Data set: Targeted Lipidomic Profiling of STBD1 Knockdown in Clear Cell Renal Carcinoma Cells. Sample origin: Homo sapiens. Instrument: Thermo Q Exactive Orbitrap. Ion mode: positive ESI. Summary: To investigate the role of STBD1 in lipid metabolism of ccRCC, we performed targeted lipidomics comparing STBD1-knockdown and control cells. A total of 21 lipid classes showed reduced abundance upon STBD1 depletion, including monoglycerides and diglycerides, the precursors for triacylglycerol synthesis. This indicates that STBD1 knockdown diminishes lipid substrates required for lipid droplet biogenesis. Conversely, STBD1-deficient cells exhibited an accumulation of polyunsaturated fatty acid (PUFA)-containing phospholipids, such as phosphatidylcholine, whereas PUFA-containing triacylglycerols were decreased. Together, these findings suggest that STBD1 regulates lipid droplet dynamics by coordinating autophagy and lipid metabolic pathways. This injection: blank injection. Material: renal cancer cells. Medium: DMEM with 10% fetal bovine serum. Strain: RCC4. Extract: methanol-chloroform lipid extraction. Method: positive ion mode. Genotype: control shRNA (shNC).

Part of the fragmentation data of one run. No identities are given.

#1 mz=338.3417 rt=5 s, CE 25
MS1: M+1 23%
{"mz": [83.0862, 88.1126, 95.0862, 97.1020, 119.0292, 163.1482, 273.2404, 321.3168, 338.3410], "intensity": [51, 100, 18, 25, 16, 19, 17, 22, 95]}

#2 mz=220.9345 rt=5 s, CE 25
{"mz": [90.9773, 97.4793, 97.4855, 99.3877, 99.4938, 138.5242, 147.5430, 179.3212, 217.9250], "intensity": [100, 15, 16, 7, 7, 7, 7, 7, 7]}

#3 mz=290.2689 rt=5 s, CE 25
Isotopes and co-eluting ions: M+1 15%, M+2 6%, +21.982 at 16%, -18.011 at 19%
{"mz": [90.9771, 91.9288, 242.2475, 290.2683], "intensity": [12, 5, 11, 100]}

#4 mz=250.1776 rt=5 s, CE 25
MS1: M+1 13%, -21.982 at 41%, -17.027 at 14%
{"mz": [147.8793, 241.9873, 250.1786], "intensity": [10, 12, 100]}

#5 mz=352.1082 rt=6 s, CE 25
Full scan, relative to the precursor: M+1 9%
{"mz": [75.7538, 97.4801, 97.4859, 100.5765, 102.1283, 111.6579, 128.2789, 154.8087, 259.5420], "intensity": [5, 14, 7, 4, 100, 4, 5, 5, 5]}

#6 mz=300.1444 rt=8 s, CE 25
{"mz": [130.0552, 131.0583, 163.9867, 222.0908, 250.9149, 257.2886, 300.1447], "intensity": [5, 5, 5, 5, 6, 5, 100]}

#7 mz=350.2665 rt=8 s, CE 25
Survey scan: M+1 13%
{"mz": [75.0217, 81.0520, 87.9258, 90.9773, 130.8373, 304.2598, 350.2659], "intensity": [55, 50, 44, 88, 54, 81, 100]}

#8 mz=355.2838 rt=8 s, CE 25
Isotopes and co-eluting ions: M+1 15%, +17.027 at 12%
{"mz": [91.9620, 93.0019, 95.0855, 101.0496, 355.2830], "intensity": [32, 34, 36, 32, 100]}

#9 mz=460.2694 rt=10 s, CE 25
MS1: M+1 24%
{"mz": [119.0858, 186.1422, 209.2580, 310.9887, 381.7904, 391.8239], "intensity": [100, 44, 45, 41, 39, 49]}

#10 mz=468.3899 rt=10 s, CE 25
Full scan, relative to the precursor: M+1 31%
{"mz": [89.0606, 109.9597, 133.0862, 135.0022], "intensity": [100, 68, 62, 62]}

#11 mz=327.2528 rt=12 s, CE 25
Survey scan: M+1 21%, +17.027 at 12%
{"mz": [78.1874, 82.7912, 133.0848, 300.4841, 327.2509], "intensity": [40, 38, 39, 34, 100]}

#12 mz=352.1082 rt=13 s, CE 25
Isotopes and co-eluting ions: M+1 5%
{"mz": [95.0285, 102.1283, 180.9856, 217.1650, 237.0299, 240.0921, 324.9359], "intensity": [3, 100, 3, 3, 3, 3, 3]}

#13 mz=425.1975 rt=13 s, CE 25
{"mz": [88.1127, 90.9773, 102.1281, 103.9547, 119.9896, 201.0965, 220.9345, 376.7319], "intensity": [98, 100, 76, 38, 45, 49, 87, 42]}

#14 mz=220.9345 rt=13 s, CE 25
{"mz": [80.7367, 88.8151, 90.9773, 97.4818, 155.6998], "intensity": [5, 5, 100, 12, 5]}

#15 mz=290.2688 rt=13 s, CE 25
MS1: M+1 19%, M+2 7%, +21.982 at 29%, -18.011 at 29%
{"mz": [81.0710, 90.9772, 149.8538, 242.2474, 290.2682], "intensity": [7, 12, 6, 17, 100]}

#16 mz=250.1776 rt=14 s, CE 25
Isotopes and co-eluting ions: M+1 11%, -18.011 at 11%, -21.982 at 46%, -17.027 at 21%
{"mz": [77.6463, 97.4804, 107.4389, 138.7983, 250.1783], "intensity": [8, 18, 9, 9, 100]}

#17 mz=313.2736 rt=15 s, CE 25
{"mz": [79.9173, 95.0860, 109.1019, 244.8722, 268.2295, 313.2719], "intensity": [33, 49, 36, 55, 36, 100]}

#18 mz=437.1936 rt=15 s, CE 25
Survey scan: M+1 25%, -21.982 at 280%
{"mz": [108.9852, 235.0930, 328.2753, 378.8405, 437.1929], "intensity": [8, 9, 8, 10, 100]}

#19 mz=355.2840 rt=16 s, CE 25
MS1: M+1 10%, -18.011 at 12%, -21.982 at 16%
{"mz": [77.8798, 95.0858, 98.0081, 168.8134, 234.9329, 355.2828], "intensity": [23, 33, 25, 27, 26, 100]}

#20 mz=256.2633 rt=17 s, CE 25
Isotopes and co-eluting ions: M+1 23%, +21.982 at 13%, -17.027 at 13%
{"mz": [232.9280, 256.2643], "intensity": [12, 100]}

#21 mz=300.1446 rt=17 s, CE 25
{"mz": [97.4808, 108.6410, 300.1444], "intensity": [10, 7, 100]}

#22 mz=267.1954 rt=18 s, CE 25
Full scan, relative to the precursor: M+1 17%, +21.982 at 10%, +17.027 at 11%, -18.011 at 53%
{"mz": [95.0861, 109.1016, 159.1174, 249.1847, 267.1949], "intensity": [45, 48, 52, 61, 100]}

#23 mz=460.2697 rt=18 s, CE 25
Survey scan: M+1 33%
{"mz": [79.7755, 85.2880, 97.4843, 114.7945, 119.0859, 126.3596, 165.3689, 206.0131], "intensity": [38, 34, 63, 42, 100, 50, 39, 39]}

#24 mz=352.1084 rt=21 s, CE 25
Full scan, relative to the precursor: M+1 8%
{"mz": [81.9649, 102.1283, 125.0791, 194.1992], "intensity": [3, 100, 3, 3]}

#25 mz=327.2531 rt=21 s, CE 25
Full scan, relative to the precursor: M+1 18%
{"mz": [81.0704, 95.0861, 109.1014, 123.0003, 127.1123, 129.0553, 203.1572, 242.2584, 327.2520], "intensity": [45, 90, 48, 42, 100, 38, 38, 37, 94]}

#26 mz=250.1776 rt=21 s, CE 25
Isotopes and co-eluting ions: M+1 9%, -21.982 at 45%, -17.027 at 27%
{"mz": [234.9669, 241.9860, 250.1781], "intensity": [11, 15, 100]}

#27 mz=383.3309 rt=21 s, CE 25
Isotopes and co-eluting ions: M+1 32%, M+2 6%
{"mz": [82.0657, 197.8533, 288.1613, 299.8053, 369.4479, 383.3305], "intensity": [5, 5, 6, 6, 6, 100]}

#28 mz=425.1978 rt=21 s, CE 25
{"mz": [88.1127, 90.9772, 102.9905, 220.9348, 226.1778, 239.1039, 323.0653], "intensity": [90, 55, 32, 100, 31, 32, 32]}

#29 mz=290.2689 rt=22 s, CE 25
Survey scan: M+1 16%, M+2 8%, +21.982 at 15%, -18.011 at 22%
{"mz": [242.2478, 290.2688], "intensity": [16, 100]}

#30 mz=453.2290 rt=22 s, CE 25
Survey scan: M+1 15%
{"mz": [97.4804, 102.1282, 111.6253, 122.7804, 164.2316, 251.3253, 316.8688], "intensity": [5, 100, 2, 3, 2, 3, 5]}

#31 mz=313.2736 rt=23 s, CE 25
{"mz": [94.8628, 97.4846, 117.3007, 124.1741, 127.6152, 127.7705, 218.8519, 234.4040, 313.2718], "intensity": [57, 100, 63, 72, 60, 66, 74, 78, 81]}

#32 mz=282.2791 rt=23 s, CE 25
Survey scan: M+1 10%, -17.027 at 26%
{"mz": [76.7801, 85.5309, 97.4806, 111.0806, 282.2784], "intensity": [22, 21, 23, 19, 100]}

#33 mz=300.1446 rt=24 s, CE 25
{"mz": [88.1998, 97.4780, 97.4840, 101.7750, 110.2764, 164.0245, 195.9521, 242.4952, 254.6978, 300.1444], "intensity": [5, 7, 12, 5, 5, 5, 6, 5, 5, 100]}

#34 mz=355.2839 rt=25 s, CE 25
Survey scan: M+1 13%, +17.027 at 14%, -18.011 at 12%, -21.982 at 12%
{"mz": [79.9544, 100.9293, 114.0655, 128.9000, 168.2095, 355.2817], "intensity": [48, 38, 41, 49, 43, 100]}

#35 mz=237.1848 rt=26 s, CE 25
{"mz": [81.0706, 109.1016, 121.1018, 131.0858, 135.1168, 201.1633, 237.1844], "intensity": [66, 48, 53, 45, 46, 47, 100]}

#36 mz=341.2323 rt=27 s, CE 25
{"mz": [80.9483, 117.8522, 185.7796, 195.7760, 323.2545], "intensity": [100, 72, 68, 89, 70]}

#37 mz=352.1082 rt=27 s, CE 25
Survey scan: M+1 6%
{"mz": [87.5085, 97.4829, 102.1283, 135.3634, 301.3426], "intensity": [7, 17, 100, 6, 7]}

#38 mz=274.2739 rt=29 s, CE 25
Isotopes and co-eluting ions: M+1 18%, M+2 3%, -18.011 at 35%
{"mz": [106.0862, 274.2742], "intensity": [3, 100]}

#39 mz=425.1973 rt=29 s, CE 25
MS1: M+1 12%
{"mz": [88.1126, 90.9772, 102.1280, 214.0238], "intensity": [100, 69, 65, 36]}

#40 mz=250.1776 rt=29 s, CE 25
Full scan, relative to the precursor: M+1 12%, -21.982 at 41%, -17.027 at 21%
{"mz": [79.0820, 87.8928, 164.9302, 241.9874, 250.1782], "intensity": [9, 7, 21, 12, 100]}

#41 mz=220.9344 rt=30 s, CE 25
{"mz": [90.9772, 135.1502], "intensity": [100, 7]}

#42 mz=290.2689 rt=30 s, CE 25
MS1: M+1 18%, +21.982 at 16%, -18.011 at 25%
{"mz": [75.0797, 242.2493, 290.2680], "intensity": [6, 12, 100]}

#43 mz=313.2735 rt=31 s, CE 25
{"mz": [77.8029, 85.1516, 97.4790, 97.4844, 155.6941, 204.6595, 216.3921, 234.1600, 313.2727], "intensity": [44, 51, 66, 100, 51, 48, 49, 54, 73]}

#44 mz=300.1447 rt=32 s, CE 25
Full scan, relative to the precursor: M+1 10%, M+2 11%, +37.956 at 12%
{"mz": [157.8912, 282.2789, 283.8228, 300.1452], "intensity": [6, 6, 5, 100]}

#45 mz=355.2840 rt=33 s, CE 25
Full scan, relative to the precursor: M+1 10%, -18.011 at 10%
{"mz": [95.0856, 97.4816, 104.5421, 343.2670, 355.2815], "intensity": [42, 41, 33, 36, 100]}

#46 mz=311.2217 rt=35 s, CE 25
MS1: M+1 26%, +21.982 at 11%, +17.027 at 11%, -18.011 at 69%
{"mz": [107.1044, 111.9126, 134.1587, 254.9099], "intensity": [100, 82, 81, 70]}

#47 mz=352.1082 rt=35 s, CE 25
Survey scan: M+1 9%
{"mz": [82.7648, 97.4806, 97.4863, 102.1283, 121.4722, 138.2163, 325.3055], "intensity": [3, 6, 3, 100, 2, 3, 2]}

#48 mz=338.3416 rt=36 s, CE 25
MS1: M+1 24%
{"mz": [83.0862, 88.1127, 95.0859, 97.1018, 111.1171, 121.1016, 149.1333, 303.3039, 321.3165, 338.3411], "intensity": [15, 100, 13, 17, 10, 18, 10, 17, 17, 52]}

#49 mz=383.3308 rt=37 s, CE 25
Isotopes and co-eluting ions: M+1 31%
{"mz": [236.1859, 267.8632, 282.3416, 383.3304], "intensity": [6, 5, 6, 100]}

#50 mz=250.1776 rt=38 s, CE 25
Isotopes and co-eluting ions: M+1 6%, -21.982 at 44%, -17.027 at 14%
{"mz": [120.8351, 164.9307, 178.9607, 181.2198, 241.9873, 250.1781], "intensity": [8, 14, 9, 9, 26, 100]}

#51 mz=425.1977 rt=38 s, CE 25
{"mz": [88.1124, 90.9771, 102.1282, 143.1576, 220.9352, 224.1098, 316.3138, 349.9380, 375.1457, 383.1014], "intensity": [100, 59, 74, 53, 64, 52, 49, 64, 61, 54]}

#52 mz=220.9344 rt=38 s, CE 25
{"mz": [83.8936, 90.9774, 97.4803, 97.9853, 131.5965, 159.5706, 192.2908, 205.7160, 208.4707], "intensity": [5, 100, 7, 6, 6, 6, 6, 6, 7]}

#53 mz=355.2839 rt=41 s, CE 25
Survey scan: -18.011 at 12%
{"mz": [85.9170, 90.0278, 95.0859, 105.8471, 160.9268, 355.2831], "intensity": [40, 38, 39, 37, 37, 100]}

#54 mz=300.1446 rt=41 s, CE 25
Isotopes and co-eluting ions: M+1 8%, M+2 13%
{"mz": [75.2349, 79.7975, 83.2459, 91.5928, 97.4828, 109.4519, 142.0265, 170.6475, 250.9140, 300.1452], "intensity": [5, 6, 5, 5, 9, 6, 5, 5, 7, 100]}

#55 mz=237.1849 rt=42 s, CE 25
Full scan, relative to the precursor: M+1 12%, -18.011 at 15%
{"mz": [82.9577, 95.0855, 97.0655, 109.1010, 113.0964, 237.1844], "intensity": [34, 34, 33, 32, 34, 100]}

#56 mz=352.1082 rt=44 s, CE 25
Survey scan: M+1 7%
{"mz": [76.7484, 87.4028, 93.6208, 97.4819, 102.1283, 197.3398, 213.2398], "intensity": [9, 9, 9, 12, 100, 10, 8]}

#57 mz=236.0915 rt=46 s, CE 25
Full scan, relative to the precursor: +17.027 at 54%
{"mz": [86.0611, 136.0749, 147.0437, 162.0908, 165.0552, 190.0863, 192.0244, 193.1314, 218.1194, 236.0900], "intensity": [18, 20, 24, 22, 37, 52, 36, 36, 49, 100]}

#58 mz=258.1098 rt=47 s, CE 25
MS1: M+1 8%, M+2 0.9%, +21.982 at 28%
{"mz": [86.0972, 104.1075, 125.0001, 184.0734, 258.1104], "intensity": [3, 100, 5, 6, 28]}

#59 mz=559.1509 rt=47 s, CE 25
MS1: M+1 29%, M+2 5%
{"mz": [149.0235, 159.0280, 210.0504, 223.0611, 263.0536, 291.0701, 297.0977, 319.0792, 337.0894, 485.1064], "intensity": [13, 91, 7, 7, 16, 100, 18, 15, 9, 10]}

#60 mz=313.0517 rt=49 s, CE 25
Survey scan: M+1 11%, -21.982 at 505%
{"mz": [160.0346, 176.0658, 177.0696, 181.0098, 313.0518], "intensity": [3, 5, 8, 100, 32]}
